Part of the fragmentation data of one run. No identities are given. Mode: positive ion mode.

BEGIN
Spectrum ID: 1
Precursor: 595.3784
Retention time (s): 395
idx|m/z (Th)|norm. int.
1|121.9869|98
2|165.1279|91
3|184.8900|232
4|200.9533|113
5|213.0561|119
6|242.9515|98
7|252.8763|260
8|270.8835|106
9|311.2421|81
10|312.2955|79
11|320.8557|130
12|344.1682|77
13|350.2867|77
14|409.1090|104
15|457.1948|83
16|501.1394|87
17|592.4326|119
18|595.3846|1000
END

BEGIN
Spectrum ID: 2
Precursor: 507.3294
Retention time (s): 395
idx|m/z (Th)|norm. int.
1|112.0509|70
2|128.9531|179
3|155.0637|67
4|171.0640|67
5|215.0908|68
6|217.1032|70
7|224.8853|102
8|234.9250|89
9|252.1832|107
10|283.2647|72
11|285.2898|70
12|345.9054|107
13|383.1926|91
14|408.1765|75
15|425.8317|75
16|437.1876|205
17|438.1991|77
18|507.3268|1000
END

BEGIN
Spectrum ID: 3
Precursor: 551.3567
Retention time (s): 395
idx|m/z (Th)|norm. int.
1|109.0643|72
2|128.9541|66
3|184.0777|74
4|198.9766|74
5|281.1381|82
6|283.0143|68
7|302.9035|86
8|305.1325|76
9|310.9311|92
10|319.2992|78
11|322.2837|96
12|342.3076|82
13|345.2354|68
14|362.9240|70
15|380.2511|107
16|437.2502|74
17|548.3796|72
18|551.3610|1000
END

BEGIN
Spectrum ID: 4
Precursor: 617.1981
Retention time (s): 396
idx|m/z (Th)|norm. int.
1|498.1562|53
2|540.0096|43
3|543.1462|20
4|555.1711|54
5|556.1708|37
6|557.1636|1000
7|558.1677|374
8|559.1714|71
9|614.1871|89
10|615.1830|61
END

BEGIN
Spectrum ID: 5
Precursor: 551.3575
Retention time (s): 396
idx|m/z (Th)|norm. int.
1|90.9785|68
2|109.1007|82
3|142.9419|82
4|170.0834|104
5|234.1082|64
6|235.0901|62
7|242.2442|70
8|252.8700|102
9|274.1352|70
10|282.9822|72
11|316.2491|45
12|345.8284|45
13|363.2842|96
14|372.8769|84
15|453.2641|74
16|479.8106|59
17|549.4391|47
18|551.3505|1000
END

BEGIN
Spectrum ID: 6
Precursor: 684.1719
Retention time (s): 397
idx|m/z (Th)|norm. int.
1|346.7982|212
2|356.2607|121
3|499.1640|129
4|521.1396|1000
5|522.1363|142
6|524.2247|126
7|542.4080|126
8|550.1864|129
9|592.1863|196
10|594.1666|759
11|595.1661|190
12|612.1965|233
13|614.2032|123
14|638.1694|268
15|646.1631|139
16|656.1680|831
17|658.1626|139
18|681.1649|123
END

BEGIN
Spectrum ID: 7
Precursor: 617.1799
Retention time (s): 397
idx|m/z (Th)|norm. int.
1|393.9710|33
2|498.1458|45
3|540.0054|51
4|544.1555|21
5|555.1628|33
6|556.1750|22
7|557.1649|1000
8|558.0132|24
9|558.1680|299
10|559.1622|54
11|614.1785|119
12|615.1852|48
13|617.1796|760
END

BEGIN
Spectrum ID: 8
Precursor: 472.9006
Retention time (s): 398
idx|m/z (Th)|norm. int.
1|101.0721|200
2|135.0036|221
3|142.9372|159
4|158.9626|298
5|184.0737|221
6|200.9531|1000
7|205.9980|149
8|226.9565|410
9|227.2008|277
10|251.1919|195
11|316.1947|200
12|320.8633|149
13|427.3442|277
14|454.4527|277
15|470.0668|164
16|470.2982|215
17|471.3340|318
18|471.3910|236
END

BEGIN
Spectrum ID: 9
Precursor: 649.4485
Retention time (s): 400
idx|m/z (Th)|norm. int.
1|87.0459|84
2|90.9773|108
3|118.9691|62
4|145.0457|75
5|158.9595|148
6|226.9512|145
7|261.1893|86
8|296.2950|66
9|377.2375|114
10|382.6643|66
11|402.3579|79
12|439.2411|64
13|462.8843|73
14|557.1542|70
15|582.3157|68
16|598.1411|93
17|646.9047|88
18|649.4465|1000
END

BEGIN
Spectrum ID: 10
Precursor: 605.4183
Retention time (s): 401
idx|m/z (Th)|norm. int.
1|128.9563|64
2|132.9870|54
3|200.9521|1000
4|214.9830|62
5|252.8789|44
6|263.0943|46
7|264.9361|62
8|268.9476|54
9|286.8359|43
10|324.8407|44
11|333.0116|43
12|336.9273|81
13|358.8456|42
14|377.2517|38
15|471.3618|41
16|534.9548|50
17|602.4851|53
18|605.4260|454
END

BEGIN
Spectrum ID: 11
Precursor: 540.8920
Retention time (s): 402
idx|m/z (Th)|norm. int.
1|90.9737|100
2|102.0918|66
3|132.9859|85
4|158.9666|218
5|200.9538|1000
6|201.9551|158
7|226.8781|66
8|235.1729|66
9|244.9922|69
10|256.2649|79
11|257.2679|105
12|283.2665|108
13|284.2899|125
14|294.8608|108
15|297.3041|61
16|311.2951|366
17|312.3017|110
18|336.9508|108
END

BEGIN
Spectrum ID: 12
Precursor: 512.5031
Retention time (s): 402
idx|m/z (Th)|norm. int.
1|83.0872|40
2|88.0765|75
3|90.9797|36
4|102.0942|53
5|111.1198|33
6|128.9551|45
7|185.0131|28
8|201.8972|27
9|255.2281|52
10|256.2645|979
11|257.2682|316
12|274.2751|121
13|282.0924|28
14|283.2639|1000
15|284.2682|188
16|284.2984|81
17|333.1319|26
18|512.5017|555
END

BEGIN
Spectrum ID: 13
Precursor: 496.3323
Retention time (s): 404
idx|m/z (Th)|norm. int.
1|83.0612|586
2|90.9775|769
3|130.1624|52
4|158.9654|1000
5|174.0618|94
6|222.1445|52
7|226.9543|601
8|241.0929|65
9|244.8507|84
10|265.1774|69
11|294.9406|99
12|311.2993|61
13|343.2280|67
14|425.2956|59
15|432.2796|88
16|437.1869|44
17|493.2770|52
18|496.3315|128
END

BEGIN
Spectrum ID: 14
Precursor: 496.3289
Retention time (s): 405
idx|m/z (Th)|norm. int.
1|83.0575|57
2|90.9778|427
3|138.0614|112
4|158.9646|615
5|161.0733|86
6|224.0304|60
7|226.9533|1000
8|237.9444|58
9|253.1073|58
10|283.2625|64
11|352.9056|57
12|357.1511|67
13|359.2182|70
14|393.2279|60
15|464.2438|64
16|493.2266|83
17|494.2229|61
18|496.3328|164
END

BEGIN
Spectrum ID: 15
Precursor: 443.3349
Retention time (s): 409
idx|m/z (Th)|norm. int.
1|80.9480|36
2|81.0760|77
3|128.9535|161
4|161.1313|63
5|167.0595|58
6|172.0345|58
7|184.8830|36
8|212.2021|44
9|233.1218|30
10|264.9385|78
11|279.1892|41
12|289.1439|47
13|327.2277|45
14|343.0002|32
15|367.3744|58
16|385.2777|51
17|441.2628|38
18|443.3343|1000
END

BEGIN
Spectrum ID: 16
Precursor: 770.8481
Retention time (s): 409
idx|m/z (Th)|norm. int.
1|80.9486|57
2|82.0333|67
3|90.9775|82
4|120.9900|73
5|140.0701|76
6|158.9635|317
7|182.8935|74
8|191.0708|115
9|226.9545|1000
10|352.9170|61
11|362.8498|88
12|362.9247|182
13|430.9134|73
14|437.1972|91
15|459.2497|85
16|460.8232|70
17|746.1619|64
18|768.5892|71
END

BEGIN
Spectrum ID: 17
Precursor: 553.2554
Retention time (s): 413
idx|m/z (Th)|norm. int.
1|90.9769|73
2|95.0863|22
3|128.9565|31
4|158.9632|22
5|216.9268|42
6|222.1489|21
7|267.0528|20
8|313.1794|18
9|326.2781|19
10|335.1991|29
11|403.1907|22
12|419.1879|73
13|491.2877|21
14|495.2579|26
15|497.2345|24
16|550.6294|247
17|551.6307|179
18|553.2550|1000
END

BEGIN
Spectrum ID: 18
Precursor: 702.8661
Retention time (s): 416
idx|m/z (Th)|norm. int.
1|90.9783|67
2|158.9647|239
3|181.9727|37
4|216.9254|41
5|226.8806|95
6|226.9536|1000
7|294.8602|36
8|294.9376|50
9|360.9642|40
10|362.8480|42
11|362.9285|150
12|430.9136|46
13|521.1390|72
14|610.1391|39
15|614.1620|36
16|616.1520|51
17|632.1656|47
18|678.1434|99
END

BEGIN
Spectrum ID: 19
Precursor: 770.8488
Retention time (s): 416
idx|m/z (Th)|norm. int.
1|90.9758|73
2|158.9663|247
3|200.9538|69
4|226.9517|1000
5|230.9616|37
6|294.9563|34
7|336.9221|68
8|362.9258|167
9|430.9146|95
10|437.1910|145
11|438.1988|55
12|457.3360|33
13|519.9236|41
14|530.8766|36
15|616.1439|52
16|702.1659|39
17|705.4554|38
18|768.3322|37
END

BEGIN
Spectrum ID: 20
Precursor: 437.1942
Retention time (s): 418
idx|m/z (Th)|norm. int.
1|84.0655|37
2|115.0760|37
3|130.9669|56
4|158.9649|90
5|184.8895|414
6|190.0910|42
7|203.0647|47
8|251.1669|41
9|252.8736|42
10|256.1383|45
11|269.0669|56
12|315.1886|46
13|351.2093|40
14|363.1691|53
15|381.1688|56
16|395.3850|56
17|435.4308|43
18|437.1958|1000
END

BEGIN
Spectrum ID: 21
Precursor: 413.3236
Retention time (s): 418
idx|m/z (Th)|norm. int.
1|83.0233|109
2|104.9968|124
3|119.0857|167
4|138.1272|96
5|140.0685|71
6|161.1352|124
7|184.0677|88
8|210.0459|119
9|273.1865|99
10|287.0852|106
11|324.3303|61
12|342.1718|86
13|355.1990|106
14|371.1620|81
15|413.3216|1000
END

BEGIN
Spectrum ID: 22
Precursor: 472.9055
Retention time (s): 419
idx|m/z (Th)|norm. int.
1|90.9784|152
2|129.9889|79
3|132.9908|110
4|133.9852|63
5|158.9658|65
6|165.1241|94
7|179.0689|71
8|200.9513|1000
9|201.9570|69
10|227.2010|81
11|267.1035|94
12|272.9820|93
13|313.1185|73
14|356.2642|71
15|357.1721|98
16|442.2340|124
17|471.3300|301
18|471.3689|156
END

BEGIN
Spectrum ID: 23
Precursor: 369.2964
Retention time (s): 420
idx|m/z (Th)|norm. int.
1|179.0663|88
2|184.8905|467
3|185.8846|81
4|214.9841|88
5|229.0564|90
6|271.1868|148
7|286.0183|57
8|301.2155|86
9|321.0466|74
10|346.2466|79
11|369.2985|1000
END

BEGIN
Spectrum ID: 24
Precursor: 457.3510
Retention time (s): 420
idx|m/z (Th)|norm. int.
1|90.9740|40
2|123.0405|47
3|124.1263|85
4|154.1396|38
5|182.8914|75
6|184.9839|52
7|185.8955|88
8|188.9300|40
9|190.0226|31
10|252.8768|75
11|281.1360|55
12|295.9252|45
13|305.1616|42
14|418.1591|47
15|426.2325|49
16|443.3454|62
17|455.2910|182
18|457.3492|1000
END

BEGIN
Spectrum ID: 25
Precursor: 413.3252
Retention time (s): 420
idx|m/z (Th)|norm. int.
1|90.9798|64
2|119.0834|62
3|140.0676|68
4|169.0612|74
5|184.1679|52
6|184.8859|70
7|189.0147|78
8|250.1904|95
9|353.1756|62
10|371.1605|66
11|411.2320|66
12|411.3803|72
13|413.3269|1000
END

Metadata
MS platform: maXis
Sample: time: 72 h anaerobic incubation; run type: medium control; medium: reinforced clostridial medium with bile salts; method: polar C18 reverse phase, positive ESI, maXis Q-ToF; extract: methanol; strain: Parabacteroides merdae CL09T00C40
Title: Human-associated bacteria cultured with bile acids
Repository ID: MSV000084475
